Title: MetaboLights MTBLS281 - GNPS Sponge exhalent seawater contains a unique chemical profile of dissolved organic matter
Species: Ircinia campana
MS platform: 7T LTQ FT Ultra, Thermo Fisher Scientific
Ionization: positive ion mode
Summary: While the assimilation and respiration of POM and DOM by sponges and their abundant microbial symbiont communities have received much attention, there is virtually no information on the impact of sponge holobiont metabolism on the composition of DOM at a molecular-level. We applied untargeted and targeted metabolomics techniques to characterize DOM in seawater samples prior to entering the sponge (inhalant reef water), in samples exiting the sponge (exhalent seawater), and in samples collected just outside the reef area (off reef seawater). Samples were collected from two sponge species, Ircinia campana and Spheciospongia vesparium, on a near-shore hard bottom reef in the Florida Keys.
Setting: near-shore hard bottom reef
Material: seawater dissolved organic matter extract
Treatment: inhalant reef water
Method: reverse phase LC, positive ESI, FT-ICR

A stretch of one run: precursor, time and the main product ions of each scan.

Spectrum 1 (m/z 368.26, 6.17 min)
<mass>293.061 303.898 306.190 307.174 308.184 309.031 322.091 323.081 324.087 325.178 332.122 333.031 340.194 350.094 351.013 359.104</mass>
<ab>24 31 46 55 33 23 119 84 76 36 127 78 26 999 405 25</ab>

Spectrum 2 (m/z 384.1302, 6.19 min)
<mass>296.132 310.159 320.037 321.989 324.031 338.029 339.126 340.079 348.151 348.988 352.152 366.091 367.072 374.934</mass>
<ab>21 22 64 74 52 126 51 113 112 49 31 999 168 41</ab>

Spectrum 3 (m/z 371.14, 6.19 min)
<mass>290.116 291.088 307.054 308.140 309.093 310.231 311.274 312.287 317.027 324.088 325.001 326.170 327.095 328.216 334.017 335.082 335.995 343.033 352.153 353.082 354.108 362.310</mass>
<ab>37 28 33 39 43 45 31 32 37 40 122 86 110 44 52 161 33 33 427 999 335 27</ab>

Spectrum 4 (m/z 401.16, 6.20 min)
<mass>231.200 286.117 288.244 312.087 313.221 324.128 329.095 337.281 339.279 340.902 347.095 348.196 355.165 356.116 357.225 358.144 365.073 366.105 369.097 373.259 383.018 384.165</mass>
<ab>21 21 26 32 33 26 27 48 32 62 36 26 118 65 115 58 168 49 27 21 999 269</ab>

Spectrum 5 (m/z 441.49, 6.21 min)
<mass>313.231 353.124 361.117 362.043 376.955 379.197 380.028 381.026 382.249 386.992 395.064 396.162 397.176 398.177 405.060 406.003 423.112 424.129 424.989</mass>
<ab>23 24 24 27 24 70 24 52 32 21 112 38 127 58 131 73 999 454 26</ab>

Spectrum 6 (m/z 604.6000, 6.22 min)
<mass>418.151 516.627 524.095 524.977 532.165 541.160 542.181 543.063 544.158 551.039 557.914 559.131 560.038 560.552 561.166 564.881 567.977 568.705 569.232 586.054 586.964 595.243</mass>
<ab>65 60 60 78 67 59 64 137 71 92 85 144 215 75 108 58 161 74 188 990 999 66</ab>

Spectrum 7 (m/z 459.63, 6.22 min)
<mass>359.059 379.110 380.115 388.405 394.921 397.335 398.227 407.032 413.122 414.027 415.120 416.104 423.056 423.995 424.993 427.050 428.169 431.120 432.066 441.131 442.136 443.166</mass>
<ab>37 33 37 31 39 71 48 52 138 73 160 104 233 188 68 38 37 44 48 999 925 65</ab>

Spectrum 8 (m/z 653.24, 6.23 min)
<mass>276.009 381.658 430.181 507.081 536.908 548.348 554.531 565.338 570.920 572.867 591.003 607.106 608.199 609.236 614.161 617.108 618.121 631.354 634.252 635.052 636.196 644.236</mass>
<ab>37 34 42 39 38 38 39 106 39 60 128 108 40 175 47 204 58 42 98 999 216 76</ab>

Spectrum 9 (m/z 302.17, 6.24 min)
<mass>146.073 214.181 224.113 232.151 238.200 240.126 242.171 242.950 244.208 246.107 256.089 257.067 258.085 259.121 265.994 267.097 270.101 270.873 274.107 283.215 284.129 285.125</mass>
<ab>105 27 23 31 34 33 247 29 26 30 103 58 89 41 68 42 33 30 39 94 999 134</ab>

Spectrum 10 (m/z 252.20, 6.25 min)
<mass>147.034 164.161 166.083 176.115 178.013 179.162 181.123 182.131 189.952 191.963 192.995 194.062 206.034 207.150 208.211 210.133 216.097 217.069 220.068 224.064 234.063 235.082</mass>
<ab>25 33 29 31 33 33 22 26 28 68 31 98 135 42 63 36 44 26 41 48 999 128</ab>

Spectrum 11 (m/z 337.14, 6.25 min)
<mass>248.062 275.094 276.214 277.126 278.145 283.137 291.043 292.092 293.145 294.028 301.098 304.950 309.121 318.093 319.067 320.087</mass>
<ab>28 76 26 39 37 21 120 58 125 26 96 30 43 59 999 169</ab>

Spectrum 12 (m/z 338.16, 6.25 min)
<mass>222.203 250.156 274.252 276.096 277.056 278.099 280.070 292.074 293.063 294.054 296.072 302.038 302.929 306.247 310.165 319.079 320.129 321.107</mass>
<ab>22 23 32 63 43 32 28 115 58 101 24 102 36 32 32 63 999 220</ab>
